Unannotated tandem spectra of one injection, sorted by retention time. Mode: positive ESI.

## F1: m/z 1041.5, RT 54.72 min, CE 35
mz = [1011.7, 1022.7, 1023.8, 1005.0, 998.6, 994.7, 997.4, 669.4, 695.7, 665.5, 954.4, 963.5, 980.2, 1024.7, 926.9, 1020.9, 987.1, 981.9, 906.2, 980.8, 953.1, 979.0];
i = [999, 859, 479, 361, 354, 349, 304, 280, 272, 233, 212, 202, 193, 190, 186, 185, 182, 179, 155, 143, 130, 125];

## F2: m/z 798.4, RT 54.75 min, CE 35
mz = [669.4, 770.4, 780.0, 781.4, 780.7, 751.8, 762.2, 778.1, 738.8, 683.8, 763.3, 761.5, 753.8, 759.9, 651.3, 754.5, 327.3, 662.0, 571.5, 662.8];
i = [999, 326, 295, 109, 93, 86, 79, 65, 62, 60, 42, 42, 41, 40, 40, 39, 38, 36, 36, 33];

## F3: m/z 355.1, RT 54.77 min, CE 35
mz = [267.0, 337.0, 285.0, 336.3, 327.2, 313.5, 335.1, 338.0, 339.1, 326.6, 319.2, 284.1, 311.0, 312.1, 354.8, 314.2, 318.5];
i = [999, 492, 177, 142, 81, 78, 69, 60, 55, 52, 51, 48, 48, 40, 37, 37, 34];

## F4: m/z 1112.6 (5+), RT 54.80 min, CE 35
mz = [1093.7, 1053.2, 1343.6, 998.2, 1033.1, 1049.5, 1196.9, 1359.6, 1094.6, 1075.5, 1097.1, 959.3, 952.8, 1074.2, 1095.9, 997.3, 1275.3, 1202.7, 1201.5, 1250.9, 1090.4, 1076.3];
i = [999, 440, 358, 320, 282, 265, 262, 249, 240, 227, 226, 221, 218, 213, 213, 207, 200, 190, 186, 184, 183, 172];

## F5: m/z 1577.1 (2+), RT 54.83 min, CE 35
mz = [1552.8, 1555.6, 1934.9, 1545.9, 1513.0, 1353.5, 826.2, 1544.6, 1908.9, 1394.4, 1469.9, 1558.6, 1230.7, 1235.3, 1374.7, 1556.3, 1505.7, 1510.8, 1595.5, 1142.0, 1416.6];
i = [999, 530, 503, 402, 330, 271, 265, 260, 190, 159, 140, 138, 112, 110, 97, 91, 77, 76, 66, 65, 62];

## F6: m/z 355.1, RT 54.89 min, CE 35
mz = [267.0, 336.9, 285.0, 327.2, 335.0, 354.9, 338.0, 310.7, 314.2, 339.0, 319.2, 284.0, 261.1, 311.5, 307.0, 225.1];
i = [999, 726, 114, 82, 73, 56, 56, 53, 52, 49, 44, 42, 38, 35, 32, 30];

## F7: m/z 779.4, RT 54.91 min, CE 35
mz = [760.6, 761.3, 762.2, 664.9, 758.9, 743.1, 666.5, 751.4, 734.6, 480.3, 744.5, 719.3, 534.2, 732.8, 551.4, 647.4, 643.3, 664.2, 686.0, 720.1, 740.9, 707.6];
i = [999, 959, 820, 447, 403, 348, 317, 299, 269, 240, 233, 209, 192, 185, 170, 152, 142, 141, 135, 120, 115, 115];

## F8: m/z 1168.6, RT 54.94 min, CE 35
mz = [1140.6, 1069.7, 1149.9, 669.4, 1151.0, 1121.8, 1131.9, 1130.6, 1107.3, 1123.7, 1104.7, 1153.6, 1096.0, 1013.2, 1147.9, 1054.0, 1124.6, 1122.9, 1139.2, 1133.9, 1081.8, 1092.9];
i = [999, 475, 175, 138, 122, 84, 67, 61, 58, 46, 43, 42, 34, 34, 33, 32, 32, 32, 32, 31, 31, 31];

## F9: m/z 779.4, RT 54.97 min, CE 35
mz = [760.7, 761.4, 762.3, 664.5, 742.8, 666.4, 759.0, 734.9, 642.8, 720.0, 751.5, 732.9, 744.2, 665.4, 551.3, 740.9, 743.5, 647.3, 480.3, 685.0, 437.3, 658.0];
i = [999, 890, 551, 535, 316, 308, 286, 257, 246, 246, 235, 219, 209, 194, 183, 179, 165, 151, 140, 104, 89, 87];

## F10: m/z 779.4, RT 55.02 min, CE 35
mz = [761.1, 762.4, 664.6, 742.9, 760.3, 759.0, 551.4, 751.5, 665.6, 719.6, 761.7, 734.2, 732.9, 744.5, 643.0, 480.3, 534.1, 666.4, 718.4, 601.4, 740.7, 758.3];
i = [999, 644, 427, 411, 396, 263, 242, 238, 220, 204, 196, 181, 178, 168, 153, 145, 122, 119, 104, 102, 100, 89];

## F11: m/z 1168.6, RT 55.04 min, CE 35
mz = [1140.6, 1069.5, 1150.8, 669.3, 1124.7, 1123.3, 1121.7, 1154.2, 1148.7, 1053.5, 1149.6, 1131.6, 1132.9, 1106.3, 1151.7, 878.7, 1105.4, 954.9, 798.4, 1024.7, 1095.9, 960.3];
i = [999, 442, 193, 185, 165, 119, 105, 95, 94, 84, 72, 71, 65, 53, 46, 45, 41, 41, 39, 37, 37, 35];

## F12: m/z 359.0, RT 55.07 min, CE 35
mz = [341.0, 340.4, 338.8, 342.2, 315.3, 318.1, 358.9, 230.1, 314.6, 298.2, 302.8, 323.1, 313.1, 331.0, 265.0, 322.2, 297.0, 312.3, 321.2, 269.9, 271.0, 326.9];
i = [999, 311, 139, 112, 95, 80, 75, 71, 63, 62, 61, 59, 56, 52, 45, 42, 38, 35, 33, 33, 32, 31];

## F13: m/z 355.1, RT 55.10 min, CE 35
mz = [267.0, 337.2, 336.5, 285.0, 327.1, 314.0, 335.0, 319.2, 311.2, 338.2, 354.8, 339.1, 309.1, 310.6, 284.1, 313.2, 295.0, 283.1, 291.0, 296.5, 312.3, 261.0];
i = [999, 460, 256, 114, 60, 60, 58, 56, 52, 50, 50, 48, 47, 43, 40, 40, 38, 38, 35, 33, 31, 31];

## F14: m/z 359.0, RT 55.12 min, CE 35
mz = [341.1, 340.5, 317.9, 315.1, 342.1, 359.0, 230.1, 331.2, 323.1, 312.4, 313.2, 270.1, 314.3, 298.1, 212.0, 244.5, 265.1, 299.2, 339.1, 322.0, 330.2];
i = [999, 386, 122, 105, 86, 81, 79, 67, 56, 51, 49, 46, 43, 40, 40, 38, 37, 36, 35, 33, 30];

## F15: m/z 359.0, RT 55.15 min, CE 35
mz = [341.0, 340.4, 315.1, 318.2, 314.4, 230.1, 359.0, 339.2, 342.1, 323.1, 317.5, 298.4, 331.1, 313.2, 212.1, 301.1, 245.0, 287.0, 271.0, 327.1];
i = [999, 220, 122, 101, 96, 70, 67, 60, 60, 59, 53, 52, 50, 45, 38, 36, 35, 35, 34, 34];

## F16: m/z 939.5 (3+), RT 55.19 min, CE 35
mz = [921.0, 1236.6, 893.5, 902.9, 669.3, 919.1, 924.7, 1090.9, 803.2, 895.7, 825.1, 892.6, 897.4, 1336.3, 1237.6, 1074.2, 1282.7, 1168.7, 1451.7, 875.9, 922.1, 871.3];
i = [999, 270, 256, 244, 225, 207, 202, 182, 181, 178, 174, 172, 164, 162, 151, 137, 137, 136, 127, 127, 123, 122];

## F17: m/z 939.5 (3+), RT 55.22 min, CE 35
mz = [920.8, 1237.5, 892.8, 921.5, 1170.9, 879.4, 824.8, 825.7, 1452.7, 903.3, 669.5, 803.1, 1168.6, 895.1, 901.1, 1090.8, 897.2, 1218.2, 880.6, 1236.4, 918.7, 1451.7];
i = [999, 473, 397, 394, 310, 302, 290, 279, 261, 255, 251, 244, 233, 218, 211, 207, 188, 185, 181, 180, 174, 174];

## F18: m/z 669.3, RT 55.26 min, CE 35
mz = [651.0, 597.4, 343.2, 652.3, 633.0, 624.5, 571.5, 648.9, 641.4, 623.2, 466.2, 554.5, 625.3, 639.4, 555.2, 609.6, 533.1, 327.1, 610.8, 649.8, 627.4, 635.2];
i = [999, 686, 257, 225, 217, 216, 166, 134, 132, 125, 124, 108, 99, 99, 92, 84, 83, 79, 76, 76, 72, 68];

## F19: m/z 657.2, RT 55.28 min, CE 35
mz = [639.0, 366.3, 620.8, 638.2, 637.1, 204.0, 612.8, 562.8, 640.2, 542.9, 597.4, 274.2, 521.0, 610.8, 611.7, 629.0, 581.0, 619.4, 563.9, 365.6, 599.2, 617.0];
i = [999, 444, 379, 270, 234, 215, 182, 164, 142, 137, 120, 115, 105, 92, 88, 79, 75, 72, 68, 66, 66, 65];

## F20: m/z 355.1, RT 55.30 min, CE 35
mz = [267.0, 337.1, 336.4, 285.1, 327.1, 338.0, 310.9, 314.2, 318.9, 355.0, 339.0, 241.2, 334.9, 284.4, 326.1];
i = [999, 410, 193, 123, 105, 77, 63, 60, 49, 46, 46, 41, 40, 39, 32];

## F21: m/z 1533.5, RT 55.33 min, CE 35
mz = [1380.9, 1514.7, 1436.0, 1497.5, 1486.6, 658.6, 1287.3, 838.2, 1126.8, 1515.3, 1397.6, 1505.8, 1144.4, 1404.4, 884.1, 1304.1, 1516.4, 1469.2, 1329.0, 527.2, 937.6, 656.8];
i = [999, 909, 809, 644, 576, 549, 541, 529, 510, 492, 474, 462, 376, 322, 278, 269, 269, 259, 258, 227, 179, 164];

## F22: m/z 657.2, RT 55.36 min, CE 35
mz = [638.9, 366.1, 639.6, 638.3, 637.0, 621.1, 597.5, 274.1, 542.8, 563.1, 204.0, 613.2, 610.4, 611.3, 520.9, 618.9, 584.9, 640.6, 291.9, 629.0, 567.1, 543.4];
i = [999, 488, 438, 380, 332, 254, 207, 203, 200, 186, 182, 175, 171, 165, 163, 156, 127, 109, 106, 90, 83, 71];

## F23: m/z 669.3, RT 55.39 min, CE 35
mz = [651.0, 597.4, 652.3, 343.2, 555.0, 648.9, 633.2, 610.2, 571.4, 624.5, 466.3, 625.2, 596.8, 575.0, 634.2, 327.1, 623.1, 609.2, 632.5, 650.3, 554.3, 627.2];
i = [999, 662, 302, 202, 198, 172, 162, 144, 133, 130, 121, 114, 110, 100, 95, 95, 87, 86, 86, 83, 76, 75];

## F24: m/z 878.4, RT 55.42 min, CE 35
mz = [860.2, 861.4, 850.3, 841.8, 763.9, 859.2, 765.6, 842.7, 831.9, 833.9, 858.1, 764.9, 818.9, 748.5, 779.6, 839.9, 857.3, 832.9, 741.9, 692.3, 814.7, 761.5];
i = [999, 599, 336, 242, 208, 204, 168, 136, 132, 123, 118, 97, 95, 88, 83, 77, 76, 69, 69, 68, 66, 62];

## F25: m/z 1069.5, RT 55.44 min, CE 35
mz = [1051.4, 1041.6, 1025.7, 669.3, 1052.4, 997.6, 998.5, 954.4, 1025.0, 1011.4, 1050.5, 1022.6, 980.7, 1033.3, 982.6, 1039.8, 1038.0, 943.0, 1004.8, 955.6, 940.7, 1048.9];
i = [999, 917, 650, 402, 288, 253, 247, 185, 140, 111, 107, 107, 99, 95, 76, 75, 65, 64, 61, 60, 57, 54];

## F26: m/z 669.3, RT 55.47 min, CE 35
mz = [651.0, 597.4, 652.2, 632.9, 648.9, 625.0, 343.2, 610.2, 533.1, 466.4, 641.3, 624.3, 634.3, 650.2, 555.2, 571.6, 574.9, 623.1, 639.5, 554.5, 327.2, 465.8];
i = [999, 877, 416, 265, 233, 186, 182, 164, 161, 150, 131, 112, 106, 106, 103, 98, 96, 92, 90, 85, 74, 74];

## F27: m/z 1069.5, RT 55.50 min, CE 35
mz = [1041.7, 1051.7, 1025.7, 1050.7, 669.3, 1048.9, 1024.2, 980.6, 997.8, 1025.1, 997.1, 1031.0, 998.7, 1052.6, 1032.5, 953.1, 932.8, 1044.4, 1033.3, 1009.3, 955.1, 798.2];
i = [999, 737, 626, 437, 372, 170, 146, 139, 115, 101, 96, 92, 91, 78, 77, 76, 71, 63, 62, 61, 57, 55];

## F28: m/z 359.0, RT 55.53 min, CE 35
mz = [341.0, 340.3, 315.1, 342.2, 317.9, 358.7, 323.1, 331.2, 339.1, 313.1, 230.4, 245.1, 280.1, 330.2, 297.9, 317.0, 212.1, 302.1, 270.1, 299.1, 269.0, 229.7];
i = [999, 288, 174, 157, 117, 117, 90, 81, 78, 58, 51, 46, 46, 45, 42, 42, 41, 39, 37, 36, 35, 35];

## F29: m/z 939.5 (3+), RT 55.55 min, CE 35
mz = [920.8, 825.0, 919.1, 921.7, 1074.4, 1281.6, 892.5, 1236.7, 1451.8, 1168.5, 584.8, 1364.7, 1347.6, 902.4, 1069.8, 1006.7, 924.6, 893.7, 747.5, 880.0, 903.3, 810.3];
i = [999, 469, 449, 427, 353, 343, 334, 290, 257, 253, 223, 215, 208, 207, 198, 193, 186, 185, 180, 158, 151, 150];

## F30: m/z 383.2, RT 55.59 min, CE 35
mz = [365.2, 342.0, 355.1, 366.1, 363.1, 339.2, 364.3, 382.9, 354.5, 347.2, 298.2, 338.6, 289.0, 269.5, 323.1, 295.3];
i = [999, 150, 140, 117, 107, 90, 87, 59, 49, 45, 41, 40, 39, 38, 36, 33];

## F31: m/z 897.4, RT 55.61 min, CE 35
mz = [798.4, 879.1, 869.4, 669.4, 782.9, 861.0, 880.3, 877.0, 850.8, 837.3, 853.2, 852.3, 761.1, 808.3, 762.3, 853.8, 878.0, 832.8, 857.9, 723.3, 607.0, 803.0];
i = [999, 554, 431, 302, 188, 154, 149, 138, 98, 60, 59, 56, 55, 44, 42, 42, 39, 36, 34, 31, 31, 30];

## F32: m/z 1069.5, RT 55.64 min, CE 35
mz = [1041.7, 1025.7, 1051.5, 669.4, 1050.7, 997.6, 1025.1, 1041.1, 998.6, 1052.7, 1048.8, 1032.8, 1022.7, 954.8, 1050.0, 1023.8, 1055.9, 1042.8, 1039.8, 1031.9, 932.8, 1033.6];
i = [999, 644, 608, 402, 326, 241, 215, 192, 170, 166, 157, 155, 147, 122, 102, 87, 83, 79, 76, 75, 72, 66];

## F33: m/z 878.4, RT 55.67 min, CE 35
mz = [859.7, 861.3, 860.4, 765.5, 850.6, 763.7, 842.0, 831.9, 857.9, 818.9, 833.1, 761.2, 741.8, 843.2, 764.9, 834.6, 841.2, 762.5, 833.7, 816.5, 796.4, 818.0];
i = [999, 846, 776, 473, 452, 299, 280, 248, 226, 218, 217, 142, 121, 113, 106, 106, 96, 95, 95, 90, 80, 77];

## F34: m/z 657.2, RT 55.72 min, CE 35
mz = [638.9, 366.1, 639.9, 562.9, 611.1, 620.6, 638.2, 612.9, 204.1, 619.0, 274.2, 636.7, 637.4, 542.8, 598.0, 292.1, 521.2, 621.3, 560.8, 596.5, 567.0, 595.0];
i = [999, 304, 230, 228, 204, 201, 160, 148, 120, 111, 110, 103, 102, 100, 90, 86, 76, 71, 62, 61, 56, 52];

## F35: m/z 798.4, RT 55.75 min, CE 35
mz = [669.3, 780.0, 770.5, 781.3, 761.9, 738.6, 683.9, 753.5, 760.1, 752.2, 754.5, 651.3, 343.3, 726.3, 327.0, 662.2, 740.7, 778.3, 735.0, 704.0];
i = [999, 420, 244, 186, 114, 97, 84, 63, 48, 48, 48, 47, 47, 43, 42, 41, 37, 36, 36, 33];

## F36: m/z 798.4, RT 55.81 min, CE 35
mz = [669.3, 770.4, 780.0, 781.4, 780.6, 684.0, 762.0, 777.8, 779.3, 739.1, 763.4, 754.6, 753.6, 726.2, 738.3, 759.8];
i = [999, 293, 283, 184, 116, 100, 92, 66, 60, 55, 51, 47, 43, 43, 38, 33];

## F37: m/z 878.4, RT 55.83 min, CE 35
mz = [860.4, 861.5, 859.6, 850.6, 841.9, 765.4, 831.7, 858.1, 764.1, 833.8, 843.4, 763.4, 850.0, 741.8, 814.0, 815.2, 818.4, 779.2, 761.4, 793.3, 839.9, 834.7];
i = [999, 976, 605, 400, 343, 303, 282, 239, 190, 180, 180, 174, 139, 124, 116, 109, 108, 106, 106, 102, 102, 100];

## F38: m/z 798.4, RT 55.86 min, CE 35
mz = [669.4, 780.2, 770.5, 781.3, 761.8, 779.5, 684.0, 751.7, 777.9, 759.9, 753.6, 571.5, 739.3, 738.6, 726.4, 754.3, 734.8, 754.9, 703.8];
i = [999, 384, 233, 137, 136, 92, 79, 74, 58, 57, 53, 44, 41, 39, 35, 35, 33, 32, 31];

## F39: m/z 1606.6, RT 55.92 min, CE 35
mz = [1174.1, 1588.5, 1523.3, 758.1, 1037.6, 1534.7, 815.5, 1203.1, 1576.1, 1378.5, 1586.6, 1585.8, 1579.2, 725.6, 1589.9, 1525.0];
i = [999, 782, 257, 215, 210, 206, 200, 195, 183, 176, 159, 153, 134, 129, 118, 98];

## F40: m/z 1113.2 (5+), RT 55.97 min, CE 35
mz = [959.1, 1225.1, 998.8, 1052.8, 1171.6, 1066.5, 1094.8, 1220.8, 1094.0, 1049.5, 1226.0, 1344.0, 1201.8, 1055.5, 1311.9, 1437.6, 1253.4, 953.6, 1093.0, 1249.6, 1246.2, 1167.3];
i = [999, 919, 727, 665, 618, 602, 533, 519, 505, 478, 466, 407, 400, 389, 366, 354, 334, 305, 292, 291, 290, 270];

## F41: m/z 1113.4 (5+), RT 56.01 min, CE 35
mz = [1094.6, 1224.6, 1225.6, 1332.3, 1438.0, 1095.5, 1171.9, 1201.2, 1437.2, 1281.5, 1054.0, 1282.3, 1254.1, 1219.4, 1252.5, 1093.5, 1077.0, 837.1, 758.5, 1343.0, 1474.9, 1045.7];
i = [999, 795, 768, 709, 575, 573, 537, 535, 534, 532, 519, 514, 504, 495, 469, 390, 369, 369, 368, 361, 360, 358];

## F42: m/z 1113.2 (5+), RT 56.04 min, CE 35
mz = [1225.1, 1094.4, 1343.5, 1253.3, 959.6, 958.6, 1277.6, 1437.6, 1281.7, 932.5, 1196.4, 1085.3, 998.7, 1158.1, 976.8, 1291.6, 1046.2, 1389.0, 1040.5, 1506.1, 1095.4, 1053.8];
i = [999, 974, 603, 585, 502, 435, 428, 365, 364, 359, 316, 301, 297, 283, 281, 279, 261, 261, 258, 257, 243, 242];

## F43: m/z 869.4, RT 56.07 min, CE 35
mz = [851.1, 798.4, 669.4, 833.1, 822.8, 754.8, 850.2, 848.9, 839.4, 810.0, 775.0, 809.1, 723.3, 733.4, 854.0, 852.3, 658.0, 693.3, 824.9, 741.0, 832.3, 806.6];
i = [999, 737, 434, 299, 218, 213, 171, 169, 157, 138, 124, 118, 96, 81, 70, 68, 67, 61, 60, 57, 54, 54];

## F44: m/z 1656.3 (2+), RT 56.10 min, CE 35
mz = [1732.3, 1619.4, 1905.6, 1609.7, 1509.9, 1205.7, 1658.9, 1440.6, 1526.8, 834.8, 1638.1, 1597.1, 1625.6, 759.8, 626.1, 1513.9, 1636.7, 1024.1, 1217.6, 1383.9, 1570.1, 788.8];
i = [999, 426, 391, 226, 200, 192, 168, 148, 140, 133, 118, 106, 96, 76, 76, 75, 74, 71, 65, 63, 62, 59];

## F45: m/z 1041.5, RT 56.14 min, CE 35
mz = [1011.5, 1022.8, 1023.6, 1004.7, 669.5, 1005.4, 926.6, 997.7, 980.6, 695.5, 904.9, 998.5, 927.5, 933.4, 996.9, 979.9, 970.6, 969.1, 953.7, 994.6, 1024.7, 880.5];
i = [999, 610, 326, 321, 299, 247, 229, 222, 218, 188, 178, 152, 138, 134, 121, 113, 112, 110, 104, 104, 103, 101];

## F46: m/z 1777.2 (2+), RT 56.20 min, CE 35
mz = [1737.9, 1720.1, 1744.6, 754.2, 1472.7, 1410.2, 1316.8, 1570.0, 1982.3, 1634.0, 1980.3, 1933.3, 1713.5, 1429.1, 1502.5, 1733.8, 1564.7, 1071.5];
i = [999, 623, 605, 506, 458, 442, 419, 373, 356, 348, 263, 258, 258, 253, 242, 221, 195, 144];

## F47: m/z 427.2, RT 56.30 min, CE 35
mz = [409.0, 407.1, 385.8, 409.9, 390.9, 408.3, 383.2, 427.1, 333.1, 397.2, 368.9, 399.2, 381.2, 313.0, 382.5, 293.3, 291.1, 367.2, 365.0, 326.9, 411.2];
i = [999, 168, 160, 149, 131, 123, 115, 100, 73, 63, 62, 60, 56, 48, 42, 37, 37, 35, 34, 32, 30];

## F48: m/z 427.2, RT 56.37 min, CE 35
mz = [409.1, 390.9, 410.1, 333.0, 408.3, 386.1, 407.0, 383.3, 381.2, 398.4, 313.0, 385.4, 384.4, 367.2, 368.0, 369.1, 342.9, 341.1, 299.0, 389.0, 291.0];
i = [999, 158, 138, 100, 97, 84, 84, 67, 60, 56, 54, 52, 47, 45, 41, 38, 32, 32, 32, 31, 31];

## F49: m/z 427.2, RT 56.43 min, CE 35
mz = [409.3, 408.6, 407.0, 333.0, 385.9, 390.7, 410.3, 381.3, 383.1, 384.0, 371.2, 354.9, 313.1, 399.1, 298.8, 342.0, 367.1, 385.1, 331.1, 369.2, 380.7, 368.0];
i = [999, 371, 154, 141, 134, 134, 85, 79, 76, 61, 58, 56, 55, 54, 51, 51, 42, 40, 37, 37, 37, 37];

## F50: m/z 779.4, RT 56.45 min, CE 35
mz = [761.1, 762.2, 742.9, 732.9, 758.9, 664.3, 751.4, 760.4, 665.2, 666.4, 734.1, 744.5, 735.0, 647.7, 551.5, 719.6, 480.3, 740.6, 685.7, 684.7, 550.6, 646.8];
i = [999, 544, 449, 285, 238, 236, 235, 225, 219, 163, 149, 147, 121, 113, 112, 100, 97, 91, 88, 77, 76, 73];

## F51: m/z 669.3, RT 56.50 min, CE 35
mz = [650.8, 597.4, 651.5, 652.4, 554.7, 343.3, 574.7, 649.0, 633.1, 624.6, 466.3, 327.2, 622.8, 533.0, 581.8, 610.2, 555.6, 607.2, 623.5, 571.3, 650.0, 635.1];
i = [999, 819, 426, 397, 240, 238, 233, 205, 201, 184, 157, 145, 126, 120, 118, 114, 99, 93, 90, 90, 84, 84];

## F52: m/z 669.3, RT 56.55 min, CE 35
mz = [651.0, 597.5, 652.2, 633.0, 343.3, 649.0, 554.8, 466.3, 575.1, 625.5, 650.2, 596.8, 610.1, 624.6, 639.2, 606.2, 611.0, 622.8, 567.6, 571.7, 633.9, 326.6];
i = [999, 502, 319, 263, 207, 202, 192, 187, 156, 138, 133, 120, 110, 96, 90, 74, 73, 71, 69, 69, 66, 66];

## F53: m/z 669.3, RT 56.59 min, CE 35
mz = [651.0, 597.6, 652.2, 649.0, 571.3, 633.1, 533.1, 554.5, 597.0, 625.3, 609.6, 466.3, 575.0, 622.8, 641.2, 343.2, 624.2, 634.1, 631.0, 606.9, 582.4, 608.5];
i = [999, 581, 256, 198, 173, 152, 128, 123, 123, 122, 110, 106, 104, 102, 98, 92, 90, 77, 77, 69, 69, 68];

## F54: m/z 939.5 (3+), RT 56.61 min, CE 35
mz = [921.2, 920.6, 902.8, 1236.8, 765.6, 824.7, 879.5, 894.6, 919.1, 802.9, 901.2, 922.0, 1336.1, 893.0, 878.7, 1452.3, 907.0, 877.3, 1237.7, 1347.8, 1091.6, 1535.9];
i = [999, 736, 548, 317, 310, 289, 233, 228, 227, 220, 212, 205, 200, 163, 150, 143, 135, 134, 133, 132, 122, 120];

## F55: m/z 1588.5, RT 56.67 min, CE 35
mz = [1530.8, 1557.5, 1214.5, 1052.0, 1484.0, 1570.1, 1481.9, 1441.9, 1440.0, 1315.5, 736.6, 1244.0, 1502.9, 1560.0, 1570.7, 1114.3, 1527.5, 1460.0, 739.2, 1356.0];
i = [999, 827, 637, 492, 212, 164, 152, 136, 131, 125, 113, 110, 103, 89, 87, 86, 81, 54, 54, 49];

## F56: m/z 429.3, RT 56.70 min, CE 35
mz = [411.1, 341.1, 410.2, 385.1, 412.1, 408.9, 335.0, 401.0, 388.0, 383.4, 393.2, 392.4, 315.3, 371.0, 355.2, 297.2, 414.9, 334.2, 373.1, 402.1, 389.1, 293.1];
i = [999, 671, 353, 216, 195, 122, 110, 107, 105, 102, 96, 94, 51, 51, 50, 44, 41, 39, 38, 38, 36, 36];

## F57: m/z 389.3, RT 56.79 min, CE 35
mz = [371.1, 353.2, 335.2, 271.2, 317.2, 372.1, 388.9, 369.1, 345.1];
i = [999, 739, 249, 95, 69, 46, 40, 33, 33];

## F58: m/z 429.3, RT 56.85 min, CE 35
mz = [411.1, 341.0, 410.2, 385.2, 393.0, 409.2, 412.2, 334.9, 358.4, 374.9, 369.2, 401.2, 388.1, 387.4, 327.1, 384.6, 301.0, 382.1, 391.0, 373.1, 392.0, 351.1];
i = [999, 580, 261, 134, 127, 115, 104, 101, 93, 71, 68, 64, 63, 63, 59, 50, 46, 45, 40, 39, 37, 36];

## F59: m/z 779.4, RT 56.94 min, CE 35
mz = [761.2, 743.0, 664.6, 762.5, 759.0, 760.3, 751.3, 735.0, 480.2, 665.4, 744.3, 643.0, 732.9, 646.6, 551.3, 721.6, 684.8, 719.1, 741.0, 733.9, 534.3, 719.9];
i = [999, 353, 278, 271, 219, 200, 174, 165, 124, 110, 110, 101, 93, 77, 77, 76, 75, 75, 67, 66, 63, 62];

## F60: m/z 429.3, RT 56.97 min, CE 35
mz = [411.2, 341.0, 410.4, 412.1, 384.9, 393.1, 335.0, 408.6, 429.0, 388.0, 383.0, 315.0, 386.2, 387.1, 358.8, 394.1, 369.2, 409.6, 375.2, 374.3, 301.4, 370.1];
i = [999, 810, 319, 290, 213, 191, 147, 121, 115, 97, 86, 78, 73, 72, 70, 69, 64, 61, 57, 56, 55, 54];

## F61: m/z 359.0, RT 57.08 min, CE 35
mz = [340.9, 318.0, 342.0, 315.1, 339.3, 230.1, 338.6, 323.0, 331.2, 301.1, 330.3, 314.4, 271.1, 212.1, 268.8, 297.1, 298.2, 262.9, 303.1];
i = [999, 123, 119, 94, 91, 77, 55, 54, 48, 46, 45, 44, 40, 36, 35, 35, 31, 30, 30];

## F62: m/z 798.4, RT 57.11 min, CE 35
mz = [669.5, 780.2, 770.5, 781.5, 762.1, 777.8, 683.7, 751.9, 739.0, 571.3, 754.1, 661.9, 704.2, 760.0, 684.4, 769.8, 343.2, 778.9, 597.4, 740.0, 756.6, 693.0];
i = [999, 481, 218, 133, 123, 114, 87, 78, 78, 67, 56, 52, 49, 45, 44, 43, 37, 37, 35, 35, 34, 33];

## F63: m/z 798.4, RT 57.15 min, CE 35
mz = [669.4, 780.0, 770.4, 780.7, 781.5, 762.1, 779.4, 777.9, 754.1, 684.2, 738.9, 661.8, 704.1, 726.6, 763.2, 760.1, 752.1, 753.2, 652.2, 768.2];
i = [999, 329, 278, 146, 123, 118, 94, 81, 67, 64, 53, 49, 43, 42, 39, 37, 35, 35, 33, 32];

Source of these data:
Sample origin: Homo sapiens
Acquired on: Thermo LTQ XL
Fraction: gel slice 5
Method: gel loaded with 175ug_Peptide
Treatment: exercise on treadmill
Material: sweat
Run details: chromatography: Reversed phase; Easy-Spray PepMap 50µm x 150µm, 100Å, 2µm
Dataset: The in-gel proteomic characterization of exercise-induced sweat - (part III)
